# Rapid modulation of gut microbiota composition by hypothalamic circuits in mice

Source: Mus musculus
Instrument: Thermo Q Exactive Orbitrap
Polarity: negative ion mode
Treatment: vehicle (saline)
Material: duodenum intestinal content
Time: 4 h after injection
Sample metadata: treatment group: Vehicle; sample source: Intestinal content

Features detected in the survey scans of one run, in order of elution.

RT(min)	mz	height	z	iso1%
9.28	146.083	7.8e5	-	-
9.28	74.940	5.8e5	-	-
9.28	80.977	5.8e5	-	-
9.28	127.945	3.0e5	-	-
9.28	515.992	2.6e5	-	-
9.28	293.010	1.9e5	-	-
9.28	513.995	1.7e5	-	-
9.28	297.103	7.5e4	-	-
9.28	91.022	4.2e4	-	-
9.34	246.982	5.9e5	-	-
9.34	460.992	5.3e5	1	21
9.34	407.989	2.6e5	-	-
9.34	411.983	2.0e5	-	-
9.34	517.989	1.9e5	-	-
9.34	80.994	1.8e5	-	-
9.34	84.977	1.8e5	-	-
9.34	295.106	1.7e5	-	-
9.34	458.995	1.6e5	-	-
9.34	358.980	1.6e5	-	-
9.34	317.065	1.4e5	-	-
9.34	80.979	1.4e5	-	-
9.34	207.837	1.2e5	-	-
9.34	519.986	1.1e5	-	-
9.34	231.953	9.5e4	-	-
9.34	166.065	9.2e4	-	-
9.34	352.989	8.5e4	-	-
9.34	326.487	5.5e4	-	-
9.34	196.974	5.4e4	-	-
9.39	301.983	8.0e5	-	-
9.39	108.921	7.9e5	-	-
9.39	462.989	7.2e5	1	19
9.39	303.979	6.1e5	-	-
9.39	250.976	5.7e5	-	-
9.39	329.483	5.7e5	-	-
9.39	328.484	5.3e5	-	-
9.39	91.967	4.9e5	-	-
9.39	199.971	4.6e5	-	-
9.39	330.481	4.2e5	-	-
9.39	356.983	4.0e5	-	-
9.39	354.986	4.0e5	-	-
9.39	299.985	3.8e5	-	-
9.39	178.951	2.6e5	-	-
9.39	327.486	2.6e5	-	-
9.39	110.918	2.4e5	-	-
9.39	305.977	2.3e5	-	-
9.39	331.480	2.3e5	-	-
9.39	466.983	2.3e5	-	-
9.39	252.974	2.1e5	-	-
9.39	409.986	2.0e5	-	-
9.39	146.968	1.8e5	-	-
9.39	176.953	1.7e5	-	-
9.39	302.980	1.5e5	-	-
9.39	490.488	1.3e5	-	-
9.39	408.988	1.1e5	-	-
9.39	357.982	1.1e5	-	-
9.39	125.002	1.1e5	-	-
9.39	180.948	1.1e5	-	-
9.39	236.930	9.7e4	-	-
9.39	382.486	9.6e4	-	-
9.39	405.992	8.0e4	-	-
9.44	106.924	7.2e5	-	-
9.44	83.976	3.6e5	-	-
9.44	165.035	2.2e5	-	-
9.44	153.870	1.5e5	-	-
9.44	164.013	6.9e4	-	-
9.44	82.953	6.9e4	-	-
9.44	487.493	4.4e4	-	-
9.50	80.966	7.3e5	-	-
9.50	373.209	7.3e5	-	-
9.50	409.186	7.1e5	1	21
9.50	257.070	5.3e5	-	-
9.50	361.091	4.7e5	-	-
9.50	258.109	4.4e5	-	-
9.50	259.067	1.9e5	-	-
9.50	92.929	1.9e5	-	-
9.50	269.125	1.8e5	-	-
9.50	134.896	1.8e5	-	-
9.50	185.023	1.5e5	-	-
9.50	155.867	1.4e5	-	-
9.50	94.926	1.2e5	-	-
9.50	389.247	1.0e5	-	-
9.50	205.840	9.1e4	-	-
9.50	136.893	7.7e4	-	-
9.50	117.022	5.7e4	-	-
9.55	134.866	5.8e5	-	-
9.55	208.986	4.9e5	-	-
9.55	411.147	4.8e5	-	-
9.55	459.246	2.9e5	-	-
9.55	415.220	2.8e5	-	-
9.55	210.984	2.5e5	-	-
9.55	162.833	1.9e5	-	-
9.55	267.111	1.7e5	-	-
9.55	541.298	1.7e5	-	-
9.55	423.201	1.6e5	-	-
9.55	494.238	1.5e5	-	-
9.55	355.199	1.5e5	-	-
9.55	441.158	1.1e5	-	-
9.55	228.010	1.1e5	-	-
9.55	205.036	7.8e4	-	-
9.55	137.037	7.1e4	-	-
9.55	431.215	7.1e4	-	-
9.55	180.901	5.4e4	-	-
9.55	118.006	4.3e4	-	-
9.60	128.934	8.6e5	-	-
9.60	221.903	8.1e5	-	-
9.60	130.959	7.6e5	-	-
9.60	71.014	7.5e5	-	-
9.60	149.046	5.5e5	-	-
9.60	316.151	5.3e5	-	-
9.60	155.000	5.2e5	-	-
9.60	302.172	5.2e5	-	-
9.60	145.015	5.0e5	-	-
9.60	401.204	4.5e5	-	-
9.60	338.149	4.4e5	-	-
9.60	445.230	4.0e5	-	-
9.60	147.031	3.6e5	-	-
9.60	136.864	3.1e5	-	-
9.60	82.955	2.6e5	-	-
9.60	320.129	2.6e5	-	-
9.60	223.900	2.5e5	-	-
9.60	444.246	2.5e5	-	-
9.60	191.020	2.3e5	-	-
9.60	414.236	2.2e5	-	-
9.60	481.207	2.1e5	-	-
9.60	387.225	2.1e5	-	-
9.60	344.183	2.0e5	-	-
9.60	135.972	1.9e5	-	-
9.60	336.157	1.8e5	-	-
9.60	450.212	1.8e5	-	-
9.60	169.052	1.7e5	-	-
9.60	480.222	1.6e5	-	-
9.60	178.978	1.4e5	-	-
9.60	162.984	1.4e5	-	-
9.60	458.262	1.3e5	-	-
9.60	182.997	1.3e5	-	-
9.60	144.993	1.2e5	-	-
9.60	170.872	1.1e5	-	-
9.60	340.146	1.1e5	-	-
9.60	72.993	1.1e5	-	-
9.60	486.256	1.1e5	-	-
9.60	84.991	1.1e5	-	-
9.60	96.010	1.0e5	-	-
9.60	111.010	1.0e5	-	-
9.60	138.021	9.9e4	-	-
9.60	88.989	9.5e4	-	-
9.60	237.062	9.3e4	-	-
9.60	560.294	9.2e4	-	-
9.60	222.903	9.1e4	-	-
9.60	500.272	8.6e4	-	-
9.60	331.170	7.2e4	-	-
9.60	159.067	6.8e4	-	-
9.60	118.905	6.4e4	-	-
9.60	498.289	5.7e4	-	-
9.60	183.005	5.7e4	-	-
9.66	116.073	7.3e5	-	-
9.66	403.220	4.7e5	-	-
9.66	439.196	3.6e5	-	-
9.66	254.015	3.1e5	-	-
9.66	385.209	2.7e5	-	-
9.66	83.026	2.0e5	-	-
9.66	429.236	1.9e5	-	-
9.66	453.212	1.3e5	-	-
9.66	133.056	1.1e5	-	-
9.66	133.024	9.7e4	-	-
9.66	472.241	9.3e4	-	-
9.66	82.946	7.8e4	-	-
9.66	92.011	6.8e4	-	-
9.66	94.973	4.8e4	-	-
9.66	139.005	4.7e4	-	-
9.71	201.803	7.2e5	-	-
9.71	381.172	4.3e5	-	-
9.71	294.123	3.7e5	-	-
9.71	219.846	3.7e5	-	-
9.71	193.816	3.6e5	-	-
9.71	357.214	3.1e5	-	-
9.71	258.819	2.1e5	-	-
9.71	221.843	1.7e5	-	-
9.71	248.922	1.2e5	-	-
9.71	116.908	3.8e4	-	-
9.76	594.241	7.6e5	1	33
9.76	189.859	6.0e5	-	-
9.76	68.996	5.3e5	-	-
9.76	86.000	4.5e5	-	-
9.76	275.054	4.0e5	1	15
9.76	334.144	3.7e5	-	-
9.76	545.293	3.7e5	-	-
9.76	512.268	3.2e5	-	-
9.76	132.993	3.2e5	-	-
9.76	255.093	3.0e5	-	-
9.76	256.822	3.0e5	-	-
9.76	359.194	2.8e5	-	-
9.76	253.827	2.6e5	-	-
9.76	488.272	2.1e5	-	-
9.76	393.191	2.0e5	-	-
9.76	463.186	1.9e5	-	-
9.76	160.836	1.9e5	-	-
9.76	166.995	1.7e5	-	-
9.76	435.191	1.6e5	-	-
9.76	190.929	1.6e5	-	-
9.76	314.172	1.5e5	-	-
9.76	297.615	1.4e5	-	-
9.76	470.262	1.4e5	-	-
9.76	397.168	9.8e4	-	-
9.76	296.119	8.0e4	-	-
9.76	134.001	7.1e4	-	-
9.76	146.940	6.3e4	-	-
9.76	516.267	6.0e4	-	-
9.76	138.861	5.7e4	-	-
9.76	395.188	5.4e4	-	-
9.82	219.081	7.6e5	-	-
9.82	330.167	4.1e5	-	-
9.82	292.130	3.6e5	-	-
9.82	387.188	2.4e5	-	-
9.82	456.246	2.0e5	-	-
9.82	341.183	1.8e5	-	-
9.82	502.251	1.6e5	-	-
9.82	474.256	1.2e5	-	-
9.82	142.983	1.1e5	-	-
9.82	428.252	9.1e4	-	-
9.82	91.991	7.8e4	-	-
9.87	259.130	8.3e5	1	14
9.87	131.036	5.1e5	-	-
9.87	324.133	4.5e5	1	8
9.87	91.028	3.0e5	-	-
9.87	112.989	1.7e5	-	-
9.87	85.030	1.4e5	-	-
9.87	362.138	8.4e4	-	-
9.87	247.059	8.2e4	-	-
9.87	193.997	6.5e4	-	-
9.87	288.619	4.7e4	-	-
9.93	529.261	6.8e5	-	-
9.93	322.141	6.5e5	-	-
9.93	87.009	5.1e5	-	-
9.93	401.204	4.6e5	-	-
9.93	332.183	3.9e5	-	-
9.93	405.181	2.8e5	-	-
9.93	370.157	2.7e5	-	-
9.93	391.165	1.9e5	-	-
9.93	256.977	1.9e5	-	-
9.93	417.236	1.6e5	-	-
9.93	285.083	1.0e5	-	-
9.98	329.183	4.9e5	-	-
9.98	386.205	4.7e5	-	-
9.98	365.160	3.4e5	-	-
9.98	430.230	1.6e5	-	-
9.98	358.118	1.4e5	-	-
9.98	531.278	1.3e5	-	-
9.98	427.143	9.9e4	-	-
9.98	223.047	5.8e4	-	-
9.98	371.121	4.2e4	-	-
10.03	179.068	1.4e5	-	-
10.03	132.975	7.1e4	-	-
10.08	409.186	3.8e5	-	-
10.08	296.981	2.2e5	-	-
10.08	158.083	1.7e5	-	-
10.08	129.040	1.4e5	-	-
10.08	411.183	1.3e5	-	-
10.08	122.026	8.7e4	-	-
10.08	122.977	6.2e4	-	-
10.08	106.024	5.3e4	-	-
10.08	166.016	3.8e4	-	-
10.13	351.144	8.1e5	1	20
10.13	249.091	5.4e5	-	-
10.13	186.935	2.6e5	-	-
10.13	395.171	2.3e5	-	-
10.13	73.030	2.1e5	-	-
10.13	390.870	1.9e5	-	-
10.13	346.162	1.7e5	-	-
10.13	360.178	1.5e5	-	-
10.13	471.257	1.2e5	-	-
10.13	116.037	1.1e5	-	-
10.13	300.156	9.2e4	-	-
10.13	431.214	8.6e4	-	-
10.13	408.881	6.9e4	-	-
10.13	267.035	6.5e4	-	-
10.13	132.031	5.9e4	-	-
10.19	208.986	7.4e5	-	-
10.19	487.252	6.4e5	-	-
10.19	221.903	4.9e5	-	-
10.19	208.935	4.4e5	-	-
10.19	200.955	3.9e5	-	-
10.19	233.930	3.2e5	-	-
10.19	197.023	3.2e5	-	-
10.19	84.977	2.4e5	-	-
10.19	199.039	2.3e5	-	-
10.19	145.052	2.2e5	-	-
10.19	400.220	1.9e5	-	-
10.19	389.246	1.9e5	-	-
10.19	236.078	1.9e5	-	-
10.19	273.020	1.7e5	-	-
10.19	103.005	1.7e5	-	-
10.19	381.154	1.5e5	-	-
10.19	202.952	1.3e5	-	-
10.19	435.189	1.1e5	-	-
10.19	161.010	1.1e5	-	-
10.19	366.144	1.0e5	-	-
10.19	199.020	8.4e4	-	-
10.19	310.932	8.0e4	-	-
10.19	84.010	7.7e4	-	-
10.19	104.955	6.4e4	-	-
10.19	150.036	5.7e4	-	-
10.19	149.992	5.6e4	-	-
10.19	136.034	5.4e4	-	-
10.19	114.021	5.2e4	-	-
10.19	68.994	4.4e4	-	-
10.19	244.986	3.2e4	-	-
10.24	158.848	6.5e5	-	-
10.24	187.862	6.4e5	-	-
10.24	244.130	5.5e5	-	-
10.24	189.859	3.7e5	-	-
10.24	345.178	2.5e5	-	-
10.24	280.107	2.4e5	-	-
10.24	114.057	1.8e5	-	-
10.24	193.816	1.8e5	-	-
10.24	82.955	1.5e5	-	-
10.24	157.932	1.3e5	-	-
10.24	80.966	1.0e5	-	-
10.24	273.942	8.0e4	-	-
10.24	191.856	7.1e4	-	-
10.24	129.938	6.4e4	-	-
10.24	325.041	6.1e4	-	-
10.24	145.063	5.9e4	-	-
10.24	96.970	5.5e4	-	-
10.24	205.840	5.1e4	-	-
10.24	150.036	4.7e4	-	-
10.24	187.073	4.5e4	-	-
10.24	69.009	3.6e4	-	-
10.29	116.073	7.7e5	-	-
10.29	287.052	7.4e5	-	-
10.29	195.052	6.0e5	-	-
10.29	229.937	5.8e5	-	-
10.29	256.028	5.3e5	-	-
10.29	174.057	4.8e5	-	-
10.29	197.067	3.2e5	-	-
10.29	267.952	3.1e5	-	-
10.29	146.047	2.7e5	-	-
10.29	332.125	2.1e5	-	-
10.29	405.145	2.1e5	-	-
10.29	178.052	2.0e5	-	-
10.29	154.016	1.9e5	-	-
10.29	513.268	1.4e5	-	-
10.29	190.055	1.4e5	-	-
10.29	172.099	1.4e5	-	-
10.29	172.026	9.7e4	-	-
10.29	117.023	9.2e4	-	-
10.29	183.006	9.1e4	-	-
10.29	113.001	9.1e4	-	-
10.29	144.031	9.1e4	-	-
10.29	119.025	8.5e4	-	-
10.29	134.050	7.9e4	-	-
10.29	176.094	6.8e4	-	-
10.29	137.026	6.2e4	-	-
10.29	125.001	6.1e4	-	-
10.29	126.021	5.9e4	-	-
10.29	210.071	5.6e4	-	-
10.29	80.917	5.6e4	-	-
10.29	467.301	5.5e4	-	-
10.29	78.919	4.8e4	-	-
10.35	245.114	7.4e5	-	-
10.35	217.120	6.5e5	-	-
10.35	138.972	5.4e5	-	-
10.35	219.015	4.3e5	1	9
10.35	296.617	4.0e5	-	-
10.35	249.942	3.0e5	-	-
10.35	236.971	2.9e5	-	-
10.35	151.062	2.5e5	-	-
10.35	425.181	2.4e5	-	-
10.35	399.275	2.2e5	-	-
10.35	389.204	2.2e5	-	-
10.35	137.106	2.0e5	-	-
10.35	96.961	1.7e5	-	-
10.35	187.098	1.7e5	-	-
10.35	66.010	1.6e5	-	-
10.35	188.943	1.6e5	-	-
10.35	210.932	1.3e5	-	-
10.35	160.063	1.3e5	-	-
10.35	258.819	1.3e5	-	-
10.35	253.827	1.2e5	-	-
10.35	371.194	1.2e5	-	-
10.35	175.943	1.1e5	-	-
10.35	302.073	1.1e5	-	-
10.35	231.920	1.0e5	-	-
10.35	453.286	9.7e4	-	-
10.35	245.947	9.3e4	-	-
10.35	179.036	8.2e4	-	-
10.35	416.215	8.2e4	-	-
10.35	442.231	8.2e4	-	-
10.35	126.032	7.6e4	-	-
10.35	350.109	7.5e4	-	-
10.35	142.945	7.3e4	-	-
10.35	155.867	5.1e4	-	-
10.35	121.006	4.8e4	-	-
10.35	248.078	3.6e4	-	-
10.40	259.816	7.5e5	-	-
10.40	444.210	5.8e5	-	-
10.40	403.220	3.7e5	-	-
10.40	354.144	3.6e5	-	-
10.40	239.077	3.4e5	-	-
10.40	124.956	3.4e5	-	-
10.40	248.922	3.0e5	-	-
